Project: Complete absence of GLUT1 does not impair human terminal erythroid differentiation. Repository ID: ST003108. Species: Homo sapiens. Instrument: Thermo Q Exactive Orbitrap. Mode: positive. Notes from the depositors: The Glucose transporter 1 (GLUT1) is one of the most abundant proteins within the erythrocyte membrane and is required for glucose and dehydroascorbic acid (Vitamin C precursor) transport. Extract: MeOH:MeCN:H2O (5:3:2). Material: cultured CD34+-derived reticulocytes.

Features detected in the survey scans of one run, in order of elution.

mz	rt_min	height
471.340	2.24	3.1e4
453.318	2.24	2.9e4
116.144	2.24	2.2e4
237.112	2.24	1.8e4
550.291	2.24	1.3e4
135.117	2.24	8.5e3
427.067	2.24	2.4e5
322.077	2.24	2.0e5
248.059	2.24	1.7e5
434.169	2.24	1.6e5
150.044	2.24	1.4e5
207.032	2.24	1.2e5
163.075	2.24	1.1e5
191.071	2.24	1.1e5
299.062	2.24	8.9e4
313.143	2.24	8.3e4
365.136	2.24	8.3e4
282.050	2.24	8.0e4
174.040	2.24	7.3e4
469.052	2.24	7.1e4
264.090	2.24	6.0e4
283.047	2.24	5.9e4
335.125	2.24	5.9e4
483.376	2.24	5.8e4
168.055	2.24	4.5e4
471.049	2.24	4.1e4
449.327	2.24	3.6e4
343.154	2.24	3.3e4
323.077	2.24	3.2e4
351.099	2.24	2.4e4
225.043	2.24	2.2e4
264.268	2.24	1.3e4
388.211	2.24	1.2e4
948.718	2.24	9.7e3
118.065	2.24	9.6e3
530.287	2.25	9.6e4
786.503	2.25	3.7e4
552.269	2.25	3.1e4
468.441	2.25	2.7e4
367.335	2.25	2.2e4
96.056	2.25	2.0e4
241.216	2.25	1.9e4
193.159	2.25	1.7e4
263.198	2.25	1.1e4
86.061	2.25	1.0e4
890.540	2.25	8.1e3
430.376	2.26	2.2e4
808.485	2.26	1.6e4
82.049	2.26	1.1e4
127.087	2.26	1.0e4
399.250	2.27	1.1e5
200.201	2.27	7.8e4
539.128	2.27	5.0e4
660.488	2.28	3.8e4
469.365	2.28	3.1e4
715.402	2.28	2.1e4
904.692	2.28	1.6e4
511.342	2.28	1.4e4
74.097	2.28	1.5e5
317.115	2.28	1.3e5
556.155	2.28	1.2e5
205.086	2.28	1.1e5
324.217	2.28	1.0e5
711.408	2.28	1.0e5
572.436	2.28	9.2e4
797.480	2.28	7.2e4
616.462	2.28	5.9e4
281.172	2.28	4.9e4
577.084	2.28	2.0e4
787.506	2.28	1.7e4
282.279	2.28	1.3e4
528.410	2.29	1.4e5
521.118	2.29	1.0e5
561.110	2.29	8.2e4
584.186	2.29	3.9e4
82.053	2.29	2.9e4
148.087	2.29	2.2e4
152.082	2.29	2.0e4
155.129	2.29	1.8e4
135.079	2.29	1.7e4
96.069	2.29	1.5e4
134.071	2.29	1.4e4
175.098	2.29	1.4e4
321.315	2.29	1.3e4
167.129	2.29	1.2e4
160.074	2.29	1.2e4
125.107	2.29	1.2e4
373.080	2.29	1.2e4
111.056	2.29	1.1e4
141.085	2.29	1.1e4
369.351	2.29	7.7e3
440.358	2.30	1.8e5
100.064	2.30	1.6e5
484.384	2.30	1.6e5
99.056	2.30	1.5e5
72.069	2.30	1.0e5
924.269	2.30	9.4e4
360.323	2.30	5.7e4
445.313	2.30	4.4e4
123.079	2.30	3.7e4
269.247	2.30	3.3e4
928.266	2.30	2.3e4
801.552	2.30	1.4e4
930.224	2.30	1.2e4
107.967	2.30	1.1e4
553.389	2.30	1.1e4
219.174	2.30	8.5e3
695.412	2.31	2.4e5
396.332	2.31	1.7e5
690.457	2.31	1.6e5
401.287	2.31	9.6e4
259.169	2.31	6.8e4
655.420	2.31	4.3e4
502.347	2.31	3.4e4
860.666	2.31	1.6e4
150.103	2.31	1.5e4
931.223	2.31	1.2e4
550.290	2.31	1.1e4
152.118	2.31	9.0e3
255.058	2.31	7.9e3
185.114	2.31	6.0e3
291.253	2.32	2.1e5
313.235	2.32	1.9e5
352.305	2.32	1.3e5
308.279	2.32	1.2e5
357.261	2.32	9.9e4
335.279	2.32	9.5e4
336.310	2.32	4.3e4
528.308	2.32	4.0e4
480.334	2.32	3.5e4
380.337	2.32	1.9e4
952.300	2.32	1.7e4
304.190	2.32	1.3e4
531.407	2.32	8.7e3
831.554	2.32	8.7e3
945.198	2.32	8.7e3
269.208	2.33	2.1e5
247.227	2.33	1.5e5
403.357	2.33	6.3e4
425.339	2.33	4.9e4
399.358	2.33	4.2e4
421.340	2.33	2.8e4
394.329	2.33	2.7e4
271.169	2.33	1.9e4
929.223	2.33	1.8e4
385.346	2.33	1.3e4
876.567	2.33	1.1e4
206.140	2.33	1.1e4
367.263	2.33	1.1e4
148.935	2.33	9.2e3
343.266	2.33	7.4e3
283.263	2.34	6.0e4
456.334	2.34	5.2e4
927.268	2.34	4.1e4
672.420	2.34	3.1e4
265.252	2.34	2.0e4
345.237	2.34	2.0e4
510.391	2.34	1.9e4
369.125	2.34	1.3e4
237.112	2.34	1.1e4
321.240	2.34	8.2e4
284.294	2.34	6.1e4
299.258	2.34	4.7e4
650.438	2.34	4.6e4
693.397	2.34	4.1e4
434.321	2.34	4.0e4
766.529	2.34	2.7e4
343.222	2.34	2.4e4
816.641	2.34	2.0e4
350.303	2.34	1.5e4
282.251	2.34	1.1e4
532.373	2.34	7.7e3
706.451	2.35	2.4e5
727.380	2.35	1.2e5
734.483	2.35	1.0e5
328.321	2.35	7.5e4
425.213	2.35	4.3e4
722.508	2.35	2.9e4
283.224	2.35	2.5e4
261.242	2.35	1.3e4
530.358	2.35	6.5e3
226.951	2.36	1.3e5
718.531	2.36	6.2e4
762.556	2.36	3.1e4
678.478	2.36	2.6e4
736.489	2.36	2.0e4
709.392	2.36	1.4e4
685.202	2.36	1.1e4
383.331	2.36	1.0e4
724.523	2.36	9.9e3
841.528	2.36	9.7e3
814.685	2.36	6.9e3
214.113	2.36	6.4e3
783.067	2.36	6.3e3
108.081	2.36	6.1e3
90.977	2.37	2.1e5
674.504	2.37	8.8e4
158.964	2.37	7.8e4
401.341	2.37	5.5e4
634.452	2.37	3.5e4
